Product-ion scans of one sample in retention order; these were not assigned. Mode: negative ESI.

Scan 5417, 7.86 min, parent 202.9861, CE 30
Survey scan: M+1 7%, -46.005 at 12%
peak_mz;norm. int.
132.980;6
160.975;39
174.991;100
179.950;3
202.986;32

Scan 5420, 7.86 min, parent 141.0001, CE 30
peak_mz;norm. int.
108.598;83
114.664;88
118.279;79
138.012;100

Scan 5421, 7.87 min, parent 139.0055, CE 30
peak_mz;norm. int.
85.631;5
94.910;5
96.959;100
118.458;5
130.562;6
139.006;31

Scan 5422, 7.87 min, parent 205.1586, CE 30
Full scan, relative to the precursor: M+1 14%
peak_mz;norm. int.
70.078;1
93.013;2
110.992;1
162.892;3
205.159;100

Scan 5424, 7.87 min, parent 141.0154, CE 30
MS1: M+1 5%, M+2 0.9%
peak_mz;norm. int.
82.518;100
85.796;88

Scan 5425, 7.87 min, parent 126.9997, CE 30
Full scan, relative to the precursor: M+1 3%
peak_mz;norm. int.
70.078;74
73.947;82
75.052;75
81.902;76
90.864;77
92.873;86
93.012;80
113.131;100
113.141;74
113.983;94

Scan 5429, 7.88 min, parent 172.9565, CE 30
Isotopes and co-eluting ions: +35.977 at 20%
peak_mz;norm. int.
76.968;2
154.946;100
172.956;19

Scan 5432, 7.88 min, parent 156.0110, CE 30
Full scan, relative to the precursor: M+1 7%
peak_mz;norm. int.
78.972;2
79.980;1
92.049;45
156.011;100

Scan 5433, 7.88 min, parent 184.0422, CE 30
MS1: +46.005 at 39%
peak_mz;norm. int.
76.968;7
94.979;3
164.015;2
166.032;12
166.084;1
182.025;2
184.042;100

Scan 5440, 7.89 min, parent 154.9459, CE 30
peak_mz;norm. int.
72.991;6
94.055;2
154.946;100

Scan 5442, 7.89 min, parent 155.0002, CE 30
peak_mz;norm. int.
72.991;100
106.406;19

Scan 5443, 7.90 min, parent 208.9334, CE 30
peak_mz;norm. int.
111.880;7
127.000;100
141.016;22
154.947;8
171.843;6
172.957;6
203.173;7

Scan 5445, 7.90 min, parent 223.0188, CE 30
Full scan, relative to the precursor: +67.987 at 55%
peak_mz;norm. int.
99.005;3
141.015;100
141.052;2

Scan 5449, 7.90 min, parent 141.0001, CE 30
peak_mz;norm. int.
97.563;97
100.275;82
122.423;97
126.344;100

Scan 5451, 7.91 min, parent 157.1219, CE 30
peak_mz;norm. int.
75.007;14
89.023;4
92.049;3
93.052;13
98.937;18
113.096;3
113.925;75
157.122;100

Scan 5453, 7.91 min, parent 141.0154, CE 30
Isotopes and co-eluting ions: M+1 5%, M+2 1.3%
peak_mz;norm. int.
116.968;69
117.204;81
141.018;100

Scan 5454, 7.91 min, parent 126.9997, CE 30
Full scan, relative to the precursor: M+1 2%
peak_mz;norm. int.
100.281;100

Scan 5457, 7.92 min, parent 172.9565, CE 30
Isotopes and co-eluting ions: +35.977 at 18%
peak_mz;norm. int.
154.946;100
172.956;20

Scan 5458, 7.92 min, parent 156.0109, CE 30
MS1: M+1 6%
peak_mz;norm. int.
78.972;4
79.980;3
92.049;43
156.011;100

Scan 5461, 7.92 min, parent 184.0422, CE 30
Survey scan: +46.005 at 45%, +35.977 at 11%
peak_mz;norm. int.
76.969;5
94.979;3
161.838;2
166.031;9
182.027;3
184.042;100

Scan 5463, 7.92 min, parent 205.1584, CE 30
peak_mz;norm. int.
108.451;1
162.892;3
182.558;2
205.159;100

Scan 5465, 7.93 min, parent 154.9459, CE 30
peak_mz;norm. int.
72.991;7
86.368;1
117.484;1
137.590;1
154.946;100

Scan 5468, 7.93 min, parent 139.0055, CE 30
peak_mz;norm. int.
96.959;100
99.508;6
107.463;6
139.005;31

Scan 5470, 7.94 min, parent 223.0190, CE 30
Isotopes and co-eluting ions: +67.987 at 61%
peak_mz;norm. int.
99.005;2
130.113;2
141.015;100
204.048;2

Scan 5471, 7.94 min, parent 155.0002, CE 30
peak_mz;norm. int.
72.991;100
111.079;13

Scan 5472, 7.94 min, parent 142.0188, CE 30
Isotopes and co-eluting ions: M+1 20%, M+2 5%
peak_mz;norm. int.
115.442;79
122.007;100

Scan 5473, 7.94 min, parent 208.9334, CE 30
peak_mz;norm. int.
90.032;6
127.000;100
141.015;29
166.982;8
172.957;7

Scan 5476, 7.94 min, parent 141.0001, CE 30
peak_mz;norm. int.
88.033;100
95.002;76
96.964;72
104.877;74
104.888;69
108.904;79
114.018;72
120.933;87
122.005;71
122.015;99
129.073;83
129.104;85
129.898;69
134.104;83

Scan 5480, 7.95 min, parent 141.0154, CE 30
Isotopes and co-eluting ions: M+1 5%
peak_mz;norm. int.
97.815;100
128.928;98

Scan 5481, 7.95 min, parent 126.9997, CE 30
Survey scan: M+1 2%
peak_mz;norm. int.
73.341;93
96.069;90
100.977;100

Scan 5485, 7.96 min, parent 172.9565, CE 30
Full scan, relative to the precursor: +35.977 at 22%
peak_mz;norm. int.
154.946;100
172.956;20

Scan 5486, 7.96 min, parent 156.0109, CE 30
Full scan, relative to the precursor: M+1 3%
peak_mz;norm. int.
78.972;3
79.980;3
92.049;44
156.011;100

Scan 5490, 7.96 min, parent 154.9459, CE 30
peak_mz;norm. int.
72.992;11
75.933;1
76.969;1
154.946;100

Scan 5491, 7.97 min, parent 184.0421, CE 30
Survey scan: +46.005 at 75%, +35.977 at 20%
peak_mz;norm. int.
76.969;7
94.979;4
166.032;10
182.027;2
184.042;100

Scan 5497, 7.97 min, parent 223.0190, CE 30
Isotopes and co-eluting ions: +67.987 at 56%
peak_mz;norm. int.
99.005;3
116.971;2
131.839;2
141.015;100
141.051;2
186.975;2
204.049;2

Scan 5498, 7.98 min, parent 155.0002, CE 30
peak_mz;norm. int.
72.991;100
93.943;14
109.144;14

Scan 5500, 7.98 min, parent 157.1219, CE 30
peak_mz;norm. int.
75.007;15
89.022;4
92.049;3
93.052;11
96.975;3
98.938;23
113.096;5
113.925;96
151.106;2
157.122;100

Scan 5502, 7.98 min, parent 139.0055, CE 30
peak_mz;norm. int.
81.909;5
85.926;6
96.958;100
139.005;30

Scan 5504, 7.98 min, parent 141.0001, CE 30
peak_mz;norm. int.
78.220;100
99.906;88
132.146;94

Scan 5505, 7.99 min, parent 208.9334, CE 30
peak_mz;norm. int.
108.877;5
119.962;5
127.000;100
141.015;19
150.827;5
166.983;7
177.793;6

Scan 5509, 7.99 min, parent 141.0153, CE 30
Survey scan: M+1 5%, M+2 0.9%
peak_mz;norm. int.
71.202;87
74.655;100

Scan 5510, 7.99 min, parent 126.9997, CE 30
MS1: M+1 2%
peak_mz;norm. int.
72.984;92
82.990;100
115.995;80
119.930;98

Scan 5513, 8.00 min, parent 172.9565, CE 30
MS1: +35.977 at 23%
peak_mz;norm. int.
154.946;100
172.956;20

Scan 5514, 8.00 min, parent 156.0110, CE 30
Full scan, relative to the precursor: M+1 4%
peak_mz;norm. int.
78.972;3
79.980;4
92.049;48
156.011;100

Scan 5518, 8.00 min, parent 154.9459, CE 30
peak_mz;norm. int.
72.992;12
103.976;2
154.946;100

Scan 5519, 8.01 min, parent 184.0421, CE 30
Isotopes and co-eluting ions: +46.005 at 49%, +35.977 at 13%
peak_mz;norm. int.
76.968;7
79.086;1
94.979;2
150.120;1
166.032;9
182.027;3
184.042;100

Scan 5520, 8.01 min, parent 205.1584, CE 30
peak_mz;norm. int.
161.159;2
162.892;2
203.170;2
205.159;100

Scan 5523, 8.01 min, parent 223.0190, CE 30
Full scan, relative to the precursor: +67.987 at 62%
peak_mz;norm. int.
91.975;2
99.005;3
116.971;3
141.015;100
141.051;3
149.103;2

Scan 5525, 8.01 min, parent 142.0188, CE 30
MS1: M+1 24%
peak_mz;norm. int.
82.820;97
114.334;100

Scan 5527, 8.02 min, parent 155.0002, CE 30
peak_mz;norm. int.
72.991;100
73.028;19
83.024;13
132.027;12
132.970;12
149.160;12

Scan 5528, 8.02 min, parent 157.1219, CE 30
peak_mz;norm. int.
75.007;16
89.023;5
93.052;13
98.938;29
113.096;4
113.925;94
117.917;3
157.122;100

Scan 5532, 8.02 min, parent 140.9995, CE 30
peak_mz;norm. int.
72.644;100
77.441;90
89.251;99
104.221;87
113.826;89

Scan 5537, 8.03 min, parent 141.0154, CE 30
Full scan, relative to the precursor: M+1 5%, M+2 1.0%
peak_mz;norm. int.
108.479;100

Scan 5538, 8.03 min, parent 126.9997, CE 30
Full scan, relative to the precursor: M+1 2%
peak_mz;norm. int.
126.904;100

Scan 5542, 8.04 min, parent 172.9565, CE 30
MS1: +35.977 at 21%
peak_mz;norm. int.
154.946;100
172.956;21

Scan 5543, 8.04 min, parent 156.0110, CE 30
peak_mz;norm. int.
78.972;3
79.980;4
92.049;50
156.011;100

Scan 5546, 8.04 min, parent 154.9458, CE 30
peak_mz;norm. int.
72.991;14
92.049;2
106.068;2
154.946;100

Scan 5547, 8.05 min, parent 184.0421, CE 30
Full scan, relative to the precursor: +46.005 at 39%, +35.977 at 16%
peak_mz;norm. int.
74.109;1
76.968;5
87.006;1
94.979;5
98.001;1
100.021;1
166.032;10
182.026;2
184.042;100

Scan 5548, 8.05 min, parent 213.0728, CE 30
peak_mz;norm. int.
92.049;16
93.052;17
136.042;11
137.045;9
141.000;14
142.003;22
147.100;41
148.112;8
149.115;100
156.011;12
157.014;13

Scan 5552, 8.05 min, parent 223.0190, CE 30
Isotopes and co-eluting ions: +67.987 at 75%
peak_mz;norm. int.
99.005;4
116.971;3
141.015;100
141.051;3

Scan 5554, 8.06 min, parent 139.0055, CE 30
peak_mz;norm. int.
96.959;100
112.676;4
139.005;28

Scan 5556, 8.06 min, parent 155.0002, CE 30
peak_mz;norm. int.
72.991;100
80.146;17

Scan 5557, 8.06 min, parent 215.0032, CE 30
peak_mz;norm. int.
92.049;3
93.052;9
138.038;4
139.041;3
142.996;3
143.999;5
147.100;24
149.115;44
154.946;100
159.010;5
172.956;13
196.993;11
203.172;3

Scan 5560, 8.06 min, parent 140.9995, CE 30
peak_mz;norm. int.
70.834;94
78.578;100

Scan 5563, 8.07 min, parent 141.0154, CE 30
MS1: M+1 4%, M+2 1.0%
peak_mz;norm. int.
98.858;100

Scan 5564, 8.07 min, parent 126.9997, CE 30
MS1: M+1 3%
peak_mz;norm. int.
100.119;100

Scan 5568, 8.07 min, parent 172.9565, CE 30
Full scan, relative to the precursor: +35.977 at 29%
peak_mz;norm. int.
154.946;100
172.956;20

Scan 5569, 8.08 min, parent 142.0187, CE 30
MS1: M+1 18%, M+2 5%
peak_mz;norm. int.
76.818;100
81.562;82
81.635;92
84.378;86
118.796;83

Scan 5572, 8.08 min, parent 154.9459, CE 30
peak_mz;norm. int.
72.991;8
119.072;1
129.028;1
154.946;100

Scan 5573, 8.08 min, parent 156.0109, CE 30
peak_mz;norm. int.
78.972;1
79.980;2
92.049;45
156.011;100

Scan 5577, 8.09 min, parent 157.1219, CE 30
peak_mz;norm. int.
75.003;3
75.007;20
89.023;4
93.053;11
96.975;3
98.938;23
113.095;3
113.925;100
153.818;3
153.947;2
157.122;90

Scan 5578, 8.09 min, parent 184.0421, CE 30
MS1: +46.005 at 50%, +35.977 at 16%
peak_mz;norm. int.
76.969;2
94.979;2
164.015;1
166.031;11
184.042;100

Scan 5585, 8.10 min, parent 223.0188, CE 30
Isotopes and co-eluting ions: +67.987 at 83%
peak_mz;norm. int.
99.005;3
141.015;100
141.052;2

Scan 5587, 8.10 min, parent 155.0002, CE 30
peak_mz;norm. int.
72.991;100
94.979;17
147.132;16

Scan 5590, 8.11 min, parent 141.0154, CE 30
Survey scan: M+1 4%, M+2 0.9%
peak_mz;norm. int.
85.702;96
87.162;75
127.689;100

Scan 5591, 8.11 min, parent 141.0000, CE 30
peak_mz;norm. int.
75.468;90
80.462;100
82.837;99

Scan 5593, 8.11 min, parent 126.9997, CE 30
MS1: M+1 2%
peak_mz;norm. int.
86.717;100
94.139;92
97.222;100

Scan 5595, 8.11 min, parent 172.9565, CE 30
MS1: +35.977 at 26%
peak_mz;norm. int.
154.946;100
172.956;20

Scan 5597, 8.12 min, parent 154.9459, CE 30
peak_mz;norm. int.
72.992;11
92.049;2
154.946;100

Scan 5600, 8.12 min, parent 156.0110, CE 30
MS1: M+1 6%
peak_mz;norm. int.
78.972;2
79.980;4
92.049;45
156.011;100

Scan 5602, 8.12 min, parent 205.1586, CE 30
peak_mz;norm. int.
133.851;1
160.101;2
205.159;100

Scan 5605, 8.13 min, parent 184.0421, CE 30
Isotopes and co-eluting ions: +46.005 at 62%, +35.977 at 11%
peak_mz;norm. int.
74.968;1
76.968;7
94.979;3
145.852;1
166.032;12
184.042;100

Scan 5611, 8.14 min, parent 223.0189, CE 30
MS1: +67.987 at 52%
peak_mz;norm. int.
141.015;100
141.051;3

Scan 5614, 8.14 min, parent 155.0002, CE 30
peak_mz;norm. int.
72.992;100
82.921;14
97.930;14

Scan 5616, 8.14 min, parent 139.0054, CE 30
peak_mz;norm. int.
88.032;5
96.959;100
98.005;5
139.006;32

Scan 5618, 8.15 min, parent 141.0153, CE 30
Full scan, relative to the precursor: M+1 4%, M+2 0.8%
peak_mz;norm. int.
71.184;86
72.386;100
93.800;78
94.506;81
97.841;81

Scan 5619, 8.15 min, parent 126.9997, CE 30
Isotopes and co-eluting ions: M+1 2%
peak_mz;norm. int.
111.993;89
113.093;94
123.655;100

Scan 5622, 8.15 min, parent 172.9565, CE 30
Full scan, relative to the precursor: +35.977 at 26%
peak_mz;norm. int.
154.946;100
172.956;20

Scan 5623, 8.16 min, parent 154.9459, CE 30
peak_mz;norm. int.
72.992;11
82.064;1
83.650;1
98.162;1
123.210;1
154.946;100

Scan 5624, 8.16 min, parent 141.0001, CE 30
peak_mz;norm. int.
78.241;80
81.633;100
83.024;85
92.845;91
106.091;88
110.845;71
125.339;86
129.524;81

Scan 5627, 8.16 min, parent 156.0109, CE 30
peak_mz;norm. int.
78.972;1
79.980;3
92.049;43
156.011;100

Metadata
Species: Homo sapiens
MS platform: Thermo Q Exactive Plus Orbitrap
Study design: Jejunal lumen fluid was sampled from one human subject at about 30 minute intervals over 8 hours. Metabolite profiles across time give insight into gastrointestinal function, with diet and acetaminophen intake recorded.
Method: CSH, negative mode
Time: time point 2
Material: jejunum lumen supernatant
Sample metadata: factor: Time point 2
Data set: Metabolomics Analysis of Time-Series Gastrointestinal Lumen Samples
